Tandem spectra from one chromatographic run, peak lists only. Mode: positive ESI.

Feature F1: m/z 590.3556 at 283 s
{pk 201.1234 21, pk 212.1023 31, pk 229.1171 66, pk 280.1613 14, pk 325.1849 33, pk 341.2172 53, pk 342.2026 100, pk 343.2020 14, pk 379.2287 19, pk 441.2734 15, pk 442.2619 39, pk 443.2689 20, pk 509.2743 21, pk 555.3514 15}

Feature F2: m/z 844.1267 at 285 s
{pk 187.0697 9, pk 202.0832 8, pk 276.1220 14, pk 347.1570 17, pk 349.1508 16, pk 448.2125 11, pk 703.8512 11, pk 704.3545 10, pk 796.8896 13, pk 797.3909 13, pk 841.4129 95, pk 841.9120 100, pk 842.4139 48, pk 844.1239 26}

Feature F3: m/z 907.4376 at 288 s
{pk 169.1329 16, pk 229.1551 27, pk 425.2735 43, pk 486.2340 27, pk 562.2423 8, pk 579.2548 11, pk 639.3128 11, pk 654.3608 22, pk 655.3510 9, pk 682.3537 100, pk 683.3605 27, pk 904.6876 11, pk 905.9346 10, pk 907.4251 36}

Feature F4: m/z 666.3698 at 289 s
{pk 229.1518 25, pk 243.1310 20, pk 246.0900 100, pk 359.1726 74, pk 427.2463 27, pk 440.2943 44, pk 442.2634 44, pk 444.2639 27, pk 458.2425 32, pk 472.2537 36, pk 554.2955 23, pk 571.3228 85, pk 572.3301 48, pk 666.3680 53}

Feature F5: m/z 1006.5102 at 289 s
{pk 263.1299 6, pk 546.2901 5, pk 618.2980 5, pk 661.3102 5, pk 756.9591 5, pk 847.3965 5, pk 855.4701 5, pk 888.4156 5, pk 923.9658 10, pk 943.9852 7, pk 957.4699 6, pk 989.9878 6, pk 1004.5123 7, pk 1006.5137 100}

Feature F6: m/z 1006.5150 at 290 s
{pk 418.0937 8, pk 642.3066 7, pk 839.4701 6, pk 866.9225 13, pk 914.9991 6, pk 923.4761 8, pk 930.6624 6, pk 1001.9589 6, pk 1002.7748 7, pk 1003.4675 10, pk 1003.5669 8, pk 1003.7744 6, pk 1004.5346 6, pk 1006.5123 100}

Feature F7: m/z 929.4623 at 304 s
{pk 204.0852 12, pk 430.2989 13, pk 466.3132 14, pk 801.3821 12, pk 802.4440 12, pk 862.4282 12, pk 863.9623 11, pk 902.4648 12, pk 919.9750 14, pk 926.7479 11, pk 926.9888 13, pk 927.5043 12, pk 927.7104 17, pk 929.4614 100}

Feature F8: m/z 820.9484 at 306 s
{pk 246.1461 14, pk 384.1817 24, pk 464.1614 18, pk 497.2820 13, pk 537.7551 13, pk 577.2770 27, pk 610.3534 19, pk 611.3493 20, pk 662.6806 16, pk 691.3365 13, pk 728.9296 13, pk 741.8488 12, pk 812.4333 15, pk 820.9475 100}

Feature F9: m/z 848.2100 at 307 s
{pk 201.1239 13, pk 358.2077 11, pk 470.2943 19, pk 500.2493 24, pk 501.2494 11, pk 586.3243 12, pk 807.7844 11, pk 808.0010 100, pk 843.9187 23, pk 844.3753 21, pk 844.6120 21, pk 845.4669 10, pk 846.7025 11, pk 848.2170 21}

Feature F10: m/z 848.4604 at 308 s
{pk 120.0784 18, pk 187.1072 14, pk 200.1459 18, pk 201.1097 15, pk 228.1291 13, pk 246.1055 16, pk 251.0970 14, pk 450.7054 15, pk 602.3275 16, pk 610.6594 14, pk 767.8815 15, pk 798.6887 17, pk 807.9978 100, pk 848.4491 15}

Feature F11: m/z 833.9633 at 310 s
{pk 143.1181 14, pk 187.1448 17, pk 215.1330 22, pk 322.1432 27, pk 343.2097 30, pk 390.1720 12, pk 450.2353 63, pk 519.2219 22, pk 563.3214 19, pk 662.3828 22, pk 662.4056 24, pk 666.2850 17, pk 775.9381 13, pk 833.9653 100}

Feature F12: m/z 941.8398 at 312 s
{pk 120.0805 48, pk 254.1501 41, pk 314.0998 36, pk 354.9727 34, pk 371.2279 100, pk 401.2014 39, pk 817.0427 56, pk 855.4323 39, pk 867.0801 34, pk 896.0878 33, pk 937.8110 35, pk 938.1191 36, pk 939.0327 56, pk 941.8296 57}

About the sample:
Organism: Homo sapiens
Acquired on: maXis
Sample: clinical group: cystic fibrosis; method: Bruker maXis Impact II, C18 reversed-phase LC-MS/MS; material: sputum; extract: ethyl acetate and methanol
Dataset: Longitudinal CF Sputum Samples
MassIVE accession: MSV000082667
